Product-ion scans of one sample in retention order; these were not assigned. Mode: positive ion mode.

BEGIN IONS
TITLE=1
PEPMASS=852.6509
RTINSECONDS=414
184.073 161
794.604 999
852.646 185
END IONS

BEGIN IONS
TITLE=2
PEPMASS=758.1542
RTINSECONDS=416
184.073 999
END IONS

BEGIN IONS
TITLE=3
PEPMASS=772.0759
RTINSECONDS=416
184.073 999
185.076 71
599.502 79
600.503 64
723.493 91
724.497 84
760.583 753
761.585 651
762.605 44
772.071 162
END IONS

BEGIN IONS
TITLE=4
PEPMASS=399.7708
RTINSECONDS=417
295.195 139
321.211 999
399.768 268
END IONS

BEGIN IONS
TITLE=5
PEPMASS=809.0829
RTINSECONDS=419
184.074 999
625.515 41
749.509 45
786.601 43
791.644 37
END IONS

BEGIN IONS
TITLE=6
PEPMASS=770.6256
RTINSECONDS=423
184.074 999
627.533 40
628.538 66
629.541 554
END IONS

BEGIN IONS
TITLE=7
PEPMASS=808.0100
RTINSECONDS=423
184.074 538
185.078 57
603.526 51
625.514 72
749.498 156
786.599 693
787.601 999
788.603 429
END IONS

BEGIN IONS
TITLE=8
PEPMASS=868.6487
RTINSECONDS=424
184.074 117
810.600 999
868.649 218
END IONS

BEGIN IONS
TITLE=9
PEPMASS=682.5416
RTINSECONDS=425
213.164 33
269.225 42
293.228 72
311.235 93
337.272 711
361.273 114
385.272 90
647.504 626
665.510 386
682.542 999
END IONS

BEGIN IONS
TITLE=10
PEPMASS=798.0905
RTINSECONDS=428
184.074 608
185.075 51
625.519 138
626.521 76
749.509 170
750.514 128
786.598 999
787.604 866
788.612 77
798.090 160
END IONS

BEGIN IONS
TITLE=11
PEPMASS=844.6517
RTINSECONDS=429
184.074 120
786.600 999
844.649 187
END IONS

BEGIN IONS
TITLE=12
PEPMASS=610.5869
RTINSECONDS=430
283.263 160
311.258 48
312.260 86
313.266 64
337.268 45
338.278 77
339.281 56
369.353 55
575.493 999
593.501 111
END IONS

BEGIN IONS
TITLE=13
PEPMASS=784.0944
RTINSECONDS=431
184.073 999
185.076 34
782.569 33
END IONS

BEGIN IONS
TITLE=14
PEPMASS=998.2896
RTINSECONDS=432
281.051 70
341.020 82
355.070 228
371.100 248
429.088 175
445.121 138
503.106 101
519.141 35
963.257 127
998.288 999
END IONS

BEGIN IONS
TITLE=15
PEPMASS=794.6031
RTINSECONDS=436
184.073 205
653.549 229
794.601 999
END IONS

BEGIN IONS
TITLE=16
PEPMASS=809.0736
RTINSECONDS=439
184.073 999
603.527 213
625.515 641
626.520 157
749.509 715
750.514 157
786.602 411
787.600 668
788.616 132
809.084 101
END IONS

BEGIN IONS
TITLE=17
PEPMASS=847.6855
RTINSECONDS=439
184.073 999
185.076 115
664.534 38
760.580 389
760.633 81
788.528 55
788.605 95
789.612 698
END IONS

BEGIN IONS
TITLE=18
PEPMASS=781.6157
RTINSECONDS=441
184.073 24
389.291 7
598.497 7
598.548 120
640.576 34
722.545 212
779.047 9
781.614 999
END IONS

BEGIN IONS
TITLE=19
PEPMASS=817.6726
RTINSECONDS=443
184.073 441
465.345 31
634.525 35
758.518 240
759.573 203
759.638 999
817.674 886
END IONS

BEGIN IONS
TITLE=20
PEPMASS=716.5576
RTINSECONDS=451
339.287 298
369.350 32
378.271 67
392.298 93
397.008 35
429.370 36
575.513 52
575.540 114
609.254 214
716.550 999
END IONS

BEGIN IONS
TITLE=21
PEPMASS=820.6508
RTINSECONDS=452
184.073 228
762.600 999
END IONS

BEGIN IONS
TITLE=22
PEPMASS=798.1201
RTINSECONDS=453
184.073 999
185.076 128
725.506 57
748.563 52
751.523 54
762.596 190
782.552 53
784.584 170
785.648 139
788.604 178
END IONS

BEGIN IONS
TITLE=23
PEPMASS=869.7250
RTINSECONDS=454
184.073 155
811.667 999
869.720 99
END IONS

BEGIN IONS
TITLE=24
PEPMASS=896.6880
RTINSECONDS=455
184.073 114
838.628 999
896.676 316
END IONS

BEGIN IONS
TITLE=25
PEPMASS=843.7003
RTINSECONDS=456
184.073 185
784.523 36
785.648 999
843.691 178
END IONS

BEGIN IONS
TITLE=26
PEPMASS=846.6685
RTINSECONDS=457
184.073 119
788.613 999
END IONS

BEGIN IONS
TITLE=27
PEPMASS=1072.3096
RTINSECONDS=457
281.052 38
341.015 40
355.068 142
371.101 144
429.088 102
445.121 98
503.108 54
519.140 23
1037.264 99
1072.305 999
END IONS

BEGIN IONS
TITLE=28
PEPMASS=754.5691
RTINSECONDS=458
184.073 11
337.269 19
363.288 229
369.353 25
392.291 128
486.299 21
575.496 15
613.553 83
736.546 12
754.571 999
END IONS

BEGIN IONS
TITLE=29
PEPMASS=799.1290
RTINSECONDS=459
184.074 999
763.605 65
785.577 65
786.602 181
787.591 101
788.611 314
789.592 93
789.625 114
790.637 61
799.129 137
END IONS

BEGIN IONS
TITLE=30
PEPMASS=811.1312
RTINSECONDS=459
146.981 65
184.073 999
605.547 121
606.551 40
627.531 250
628.535 133
751.521 351
752.528 160
788.614 156
END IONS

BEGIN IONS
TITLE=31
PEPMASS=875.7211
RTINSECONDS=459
184.073 104
788.614 999
END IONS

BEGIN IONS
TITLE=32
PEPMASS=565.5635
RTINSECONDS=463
120.974 9
281.286 23
281.301 64
282.278 230
299.300 24
299.310 38
309.327 121
310.309 252
327.335 89
565.568 999
END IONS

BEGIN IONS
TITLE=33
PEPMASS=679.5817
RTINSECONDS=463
59.063 217
60.068 54
369.346 127
679.580 999
END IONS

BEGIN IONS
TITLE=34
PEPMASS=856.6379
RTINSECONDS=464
184.073 113
673.512 15
761.500 10
773.558 9
791.543 10
796.647 11
797.497 7
797.525 10
798.630 140
856.641 999
END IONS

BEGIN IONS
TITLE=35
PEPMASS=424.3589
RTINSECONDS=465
89.061 137
133.088 124
177.113 186
195.118 43
239.149 760
407.336 258
407.363 42
424.365 999
END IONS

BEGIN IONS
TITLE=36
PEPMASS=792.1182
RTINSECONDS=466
184.073 999
185.076 184
186.076 154
736.567 312
751.521 117
773.659 557
784.569 177
787.617 193
788.615 724
792.117 466
END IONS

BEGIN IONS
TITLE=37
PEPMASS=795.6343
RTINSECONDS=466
184.072 19
612.568 111
736.560 209
795.629 999
END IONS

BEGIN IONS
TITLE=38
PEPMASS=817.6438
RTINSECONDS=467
184.073 117
185.077 28
186.078 19
758.512 9
758.572 8
758.599 7
759.571 107
759.641 13
761.578 18
817.641 999
END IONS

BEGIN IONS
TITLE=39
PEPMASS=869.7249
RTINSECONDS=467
184.074 288
782.549 42
782.581 49
784.580 50
809.563 42
809.601 35
810.546 40
810.594 91
811.609 999
811.664 964
END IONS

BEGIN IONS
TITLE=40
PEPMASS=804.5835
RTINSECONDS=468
184.073 49
385.277 134
420.324 84
599.496 23
621.485 61
663.575 58
745.476 55
746.609 71
751.477 23
804.581 999
END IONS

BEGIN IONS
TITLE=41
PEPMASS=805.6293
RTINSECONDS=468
184.074 999
385.270 447
386.281 398
622.617 275
664.566 274
746.602 673
747.604 375
773.652 272
789.614 690
800.662 245
END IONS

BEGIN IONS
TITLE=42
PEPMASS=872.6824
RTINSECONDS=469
184.073 137
814.628 999
END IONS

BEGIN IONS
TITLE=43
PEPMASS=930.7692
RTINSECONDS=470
603.525 53
613.480 68
799.668 115
815.635 61
870.599 123
872.648 216
877.725 999
886.621 117
895.738 118
930.772 488
END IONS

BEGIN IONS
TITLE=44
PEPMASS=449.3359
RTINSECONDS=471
59.065 491
162.945 77
222.021 63
262.251 125
410.306 126
410.820 85
419.310 994
449.338 999
END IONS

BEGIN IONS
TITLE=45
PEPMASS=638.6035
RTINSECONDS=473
283.262 104
311.293 117
314.271 10
338.274 10
339.288 12
341.299 12
603.526 102
621.307 35
621.547 31
638.605 999
END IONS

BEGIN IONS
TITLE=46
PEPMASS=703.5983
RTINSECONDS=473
161.133 51
184.073 999
247.243 52
257.223 63
317.207 105
335.223 178
369.352 784
547.443 41
685.561 235
701.303 41
END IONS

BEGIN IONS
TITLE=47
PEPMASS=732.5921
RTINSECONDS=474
184.073 399
185.080 31
340.291 57
369.358 37
547.318 68
547.340 77
591.569 999
END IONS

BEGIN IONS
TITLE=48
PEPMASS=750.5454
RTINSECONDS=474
88.115 64
369.353 182
369.380 31
453.356 45
477.362 35
575.508 140
608.565 157
608.589 33
609.578 999
750.553 883
END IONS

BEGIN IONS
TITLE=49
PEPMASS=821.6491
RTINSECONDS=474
184.072 13
638.583 116
762.574 223
763.605 45
821.645 999
END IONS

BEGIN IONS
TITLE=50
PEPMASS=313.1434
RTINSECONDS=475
57.075 47
91.058 563
121.024 52
149.024 999
205.089 280
277.220 78
END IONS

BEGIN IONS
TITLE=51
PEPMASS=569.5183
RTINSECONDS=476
313.278 225
551.503 999
END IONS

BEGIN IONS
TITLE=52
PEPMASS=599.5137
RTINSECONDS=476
59.064 201
231.105 64
313.269 92
325.283 23
564.484 31
564.513 93
599.511 999
END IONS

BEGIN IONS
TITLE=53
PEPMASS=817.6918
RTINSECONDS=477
184.072 164
185.076 48
186.077 42
758.574 10
759.573 111
776.580 11
799.648 15
799.680 24
813.678 22
817.688 999
END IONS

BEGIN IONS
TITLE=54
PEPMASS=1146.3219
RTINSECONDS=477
266.999 15
281.051 44
341.019 43
355.069 173
371.101 138
429.089 146
445.119 119
503.105 48
1111.283 140
1146.323 999
END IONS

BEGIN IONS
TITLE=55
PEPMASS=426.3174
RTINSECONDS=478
86.099 10
162.948 125
184.070 19
222.014 10
222.022 34
264.263 31
264.275 48
417.316 230
426.319 999
END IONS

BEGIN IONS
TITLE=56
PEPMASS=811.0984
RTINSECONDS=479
184.073 673
262.251 148
612.610 131
626.581 154
627.590 482
630.616 405
750.576 197
751.578 999
792.675 747
793.677 163
END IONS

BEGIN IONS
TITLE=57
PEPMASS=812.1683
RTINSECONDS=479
184.073 999
750.574 195
751.576 172
776.588 156
787.668 543
788.672 531
793.677 196
809.647 696
810.649 706
812.159 469
END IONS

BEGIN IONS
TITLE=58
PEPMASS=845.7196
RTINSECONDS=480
184.073 182
787.593 45
787.668 999
845.719 193
END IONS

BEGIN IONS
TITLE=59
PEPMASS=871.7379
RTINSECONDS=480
184.073 174
813.682 999
871.732 137
END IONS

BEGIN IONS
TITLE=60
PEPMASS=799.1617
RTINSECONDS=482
184.073 999
626.583 141
627.588 50
750.575 186
751.587 184
781.666 38
784.578 69
787.667 661
788.670 575
799.152 268
END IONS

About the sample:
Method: positive mode
Run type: pooled QC
Title: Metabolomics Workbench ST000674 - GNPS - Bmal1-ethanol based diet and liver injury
